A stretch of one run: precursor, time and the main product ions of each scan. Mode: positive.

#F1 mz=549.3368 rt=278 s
strong (>30%): 89.059 102.067 124.080 133.086 144.076 177.112
medium (5-30%): 73.029 80.054 87.044 134.088 146.094 155.098 166.090 168.107 175.095 178.116 188.103 190.120 199.124 210.115 221.138 232.129 349.182 393.210 437.237
weak (<5%): 131.071 265.163 481.265

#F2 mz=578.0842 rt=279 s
strong (>30%): 89.059 133.086 144.076 166.090 177.111 188.103 576.316 576.568
medium (5-30%): 73.028 80.054 87.044 102.067 124.080 134.089 137.062 146.093 155.099 168.106 175.090 210.116 221.138 232.129 254.142 349.183 437.236 481.261 525.287 569.315

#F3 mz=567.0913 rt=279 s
strong (>30%): 89.059 102.067 124.080 133.085 177.112
medium (5-30%): 73.028 80.054 87.044 131.069 134.089 144.077 146.093 155.099 166.090 168.106 188.103 199.126 210.116 221.138 565.309 565.560
weak (<5%): 117.091 175.095 178.115 190.119 232.130 254.142 265.166

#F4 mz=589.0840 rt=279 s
strong (>30%): 589.078
medium (5-30%): 133.085 587.322 587.573
weak (<5%): 89.059 124.080 144.077 166.090 177.112 188.103 210.116 221.119 221.138 232.129 254.143 464.218 465.224 466.229 581.812 582.062 582.310 585.819 586.068 586.320

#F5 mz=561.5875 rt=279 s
strong (>30%): 89.059 102.068 124.080 133.085 177.112
medium (5-30%): 73.028 80.054 87.043 117.090 134.090 144.076 146.094 155.099 166.090 168.106 178.116 188.102 190.120 210.116 221.138 232.130 254.142 437.236 481.263
weak (<5%): 90.063 111.072 199.124 349.183

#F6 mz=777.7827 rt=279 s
strong (>30%): 133.085 777.773
medium (5-30%): 89.059 117.092 124.081 144.076 166.091 177.111 188.102 199.126 210.117 221.137 232.129 243.153 254.143 265.163 775.430 775.773 776.116
weak (<5%): 87.043 131.071 134.090 146.094 175.093 201.111 276.154 309.191 770.446

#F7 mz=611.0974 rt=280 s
strong (>30%): 133.081 609.313 609.563
medium (5-30%): 89.056 102.064 144.071 146.087 166.083 177.105 188.095 210.108 221.130 232.120 254.132 276.146 603.802 604.053 604.298 607.805 608.058

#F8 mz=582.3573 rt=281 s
strong (>30%): 89.056 102.063 124.076 133.080 144.071 166.083 177.105
medium (5-30%): 73.026 80.051 87.041 131.064 134.084 146.088 155.092 168.099 175.086 188.095 199.117 210.108 221.130 232.119 254.132 265.156 393.195 437.220 481.242 569.288
weak (<5%): 349.169

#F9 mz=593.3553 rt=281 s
strong (>30%): 89.056 124.075 133.080 144.071 166.083 177.105
medium (5-30%): 73.026 80.051 87.041 102.063 117.086 131.065 134.084 146.087 155.093 168.099 175.088 178.108 188.096 190.113 199.117 210.107 221.129 232.120 254.134 265.155 393.193 437.217

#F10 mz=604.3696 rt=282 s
strong (>30%): 89.050 124.068 133.072 144.062 166.073 177.095
medium (5-30%): 73.021 80.046 87.035 102.057 117.079 131.057 146.079 155.082 168.090 175.077 178.098 188.084 199.106 210.095 221.116 232.106 254.117 265.137 393.169
weak (<5%): 134.075 190.101 349.149

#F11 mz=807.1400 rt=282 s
strong (>30%): 89.050 133.072 144.061 166.073 177.096 188.082 210.096 221.116
medium (5-30%): 87.034 102.058 117.080 124.067 131.056 146.079 155.083 175.074 199.104 212.116 232.105 243.124 254.116 265.142 272.811 276.128 351.165 353.173 393.172 805.376

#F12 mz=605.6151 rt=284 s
strong (>30%): 89.056 133.080 146.087 166.083 177.104
medium (5-30%): 73.026 80.050 87.041 102.063 124.075 131.065 144.071 155.092 175.084 178.109 188.094 199.117 210.107 221.129 232.120 254.131 276.142 291.156 481.244
weak (<5%): 117.085 134.084 265.154 303.161

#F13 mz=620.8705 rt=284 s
strong (>30%): 89.056 124.076 133.080 177.105
medium (5-30%): 73.025 80.051 87.040 102.063 117.085 131.064 134.083 144.071 146.088 155.092 166.083 168.100 188.096 199.117 210.108 221.130 265.155
weak (<5%): 111.068 159.095 175.088 178.107 232.120 243.142 254.132

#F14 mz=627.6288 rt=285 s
strong (>30%): 89.063 124.085 133.091 177.119
medium (5-30%): 73.031 80.058 87.048 102.072 117.096 131.076 134.093 144.083 146.100 155.106 166.097 168.113 175.102 178.121 188.112 190.127 199.134 210.125 221.147 232.140 254.154 265.177 437.260 624.059

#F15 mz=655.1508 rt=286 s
strong (>30%): 89.063 124.085 133.090 177.118
medium (5-30%): 73.031 80.057 87.047 102.071 117.095 131.075 134.094 144.082 146.099 155.105 166.096 168.113 175.102 188.110 199.132 210.123 221.146 265.174
weak (<5%): 111.077 178.122 190.126 232.137 243.161 309.200

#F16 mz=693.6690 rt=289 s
strong (>30%): 89.062 124.083 133.089 177.117
medium (5-30%): 80.057 87.046 102.070 117.093 131.073 144.080 146.097 155.103 166.094 168.110 175.099 188.108 190.124 199.130 210.122 221.145 232.135 243.157 254.151 265.172
weak (<5%): 134.092 178.118 219.124 309.199

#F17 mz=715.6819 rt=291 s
strong (>30%): 89.062 133.089 177.117
medium (5-30%): 80.057 87.047 102.070 124.084 131.074 144.081 146.098 155.103 166.095 168.111 175.100 188.109 199.130 210.122 221.145 232.137 243.160 254.149 265.172 309.201
weak (<5%): 113.062 117.094 178.121 190.124 193.118

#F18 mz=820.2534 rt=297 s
strong (>30%): 89.059 133.085 177.111 221.137
medium (5-30%): 80.054 87.043 102.067 113.059 117.090 124.080 131.069 144.077 146.093 155.098 166.089 168.105 175.095 178.116 188.104 190.119 199.124 210.115 212.132 219.121 232.129 243.151 265.164 309.190

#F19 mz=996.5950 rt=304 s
strong (>30%): 133.081 177.106 221.127
medium (5-30%): 87.042 89.056 102.064 117.086 124.075 131.063 134.079 146.086 155.092 161.114 168.101 175.090 190.115 199.118 232.120 243.142 254.131 263.143 265.155 266.154 309.178 353.198 397.230 441.250 575.327

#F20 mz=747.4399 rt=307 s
strong (>30%): 89.058 124.079 133.084 177.110
medium (5-30%): 80.054 87.043 102.066 117.089 131.068 144.075 146.092 155.097 166.088 168.105 175.093 188.101 190.118 199.123 210.114 219.117 221.137 232.127 235.791 243.148 254.141 265.157 309.186 745.413

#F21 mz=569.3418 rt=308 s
strong (>30%): 89.059 102.067 124.080 133.086 146.093 177.113
medium (5-30%): 73.028 80.054 87.044 117.091 131.071 134.089 144.077 155.099 166.090 168.107 175.095 178.115 188.103 190.120 199.126 210.117 221.138 232.129 254.143 437.235 525.292
weak (<5%): 137.063

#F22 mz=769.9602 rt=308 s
strong (>30%): 89.059 124.080 133.086 146.094 177.112 221.138
medium (5-30%): 73.028 80.054 102.068 117.090 131.069 134.089 144.076 155.098 161.116 166.090 168.106 175.094 178.115 188.102 190.121 199.126 210.117 243.153 254.144 265.162 279.819 309.178

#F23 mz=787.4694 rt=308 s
strong (>30%): 89.059 133.086 177.112 221.138
medium (5-30%): 80.054 87.043 102.067 113.059 117.089 124.079 134.090 144.078 146.093 155.099 166.090 168.106 175.091 178.114 188.104 190.120 199.125 210.117 212.136 232.130 243.152 254.143 265.164 353.214

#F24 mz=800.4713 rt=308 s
strong (>30%): 89.060 133.085 146.094 166.091 177.113 221.140
medium (5-30%): 80.055 87.044 117.092 124.081 131.072 144.077 155.100 168.108 175.095 178.117 188.105 190.117 199.125 210.116 212.133 232.131 243.150 254.144 265.158 303.167 309.186 353.215

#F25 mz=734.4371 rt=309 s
strong (>30%): 89.059 124.079 133.085 155.097 177.110 221.136
medium (5-30%): 80.052 87.043 102.066 117.089 131.069 134.088 144.076 146.092 166.090 168.107 175.093 188.102 190.116 199.123 210.115 212.131 232.127 235.790 243.148 250.802 254.137 265.162

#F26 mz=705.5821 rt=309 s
strong (>30%): 89.058 124.079 133.084 177.110
medium (5-30%): 73.028 80.052 87.044 102.066 117.088 131.069 144.074 146.092 155.097 166.087 168.106 175.095 188.103 190.117 199.123 210.112 221.134 232.127 235.792 243.149 254.140 265.165 276.151 309.192

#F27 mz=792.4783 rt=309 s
strong (>30%): 89.059 102.066 133.084 146.092 177.109 199.125 221.135
medium (5-30%): 87.044 117.090 124.082 131.070 134.088 144.075 155.097 166.089 168.107 175.093 188.102 190.120 201.111 210.113 212.132 232.127 243.149 254.140 265.160 309.197 397.236

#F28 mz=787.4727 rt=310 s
strong (>30%): 87.043 89.058 124.081 133.085 146.092 166.088 177.111 188.101 199.122
medium (5-30%): 102.067 117.089 131.069 134.087 144.074 155.098 168.107 175.091 190.117 210.117 221.138 231.122 232.124 243.149 254.140 276.154 309.190 323.842 353.210

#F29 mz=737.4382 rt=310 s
strong (>30%): 89.058 133.084 177.110 221.135
medium (5-30%): 80.053 87.042 102.066 117.090 124.079 131.069 134.088 144.075 146.093 155.098 166.089 168.106 175.092 178.113 188.100 190.118 199.123 210.113 232.129 243.146 254.139 265.161 276.154 683.384

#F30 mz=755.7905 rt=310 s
strong (>30%): 89.059 133.085 177.110
medium (5-30%): 73.064 80.053 87.043 102.067 117.090 124.080 131.066 134.087 144.076 146.092 155.098 166.088 175.091 178.113 188.102 190.116 199.123 210.114 221.135 232.126 235.791 243.148 254.142 265.161 281.901

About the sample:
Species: Homo sapiens
Instrument: maXis
Preparation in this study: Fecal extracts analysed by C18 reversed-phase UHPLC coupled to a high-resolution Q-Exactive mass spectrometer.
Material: feces
Clinical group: Crohn's disease
Project: IBD Severity Part 2 Human Samples
Repository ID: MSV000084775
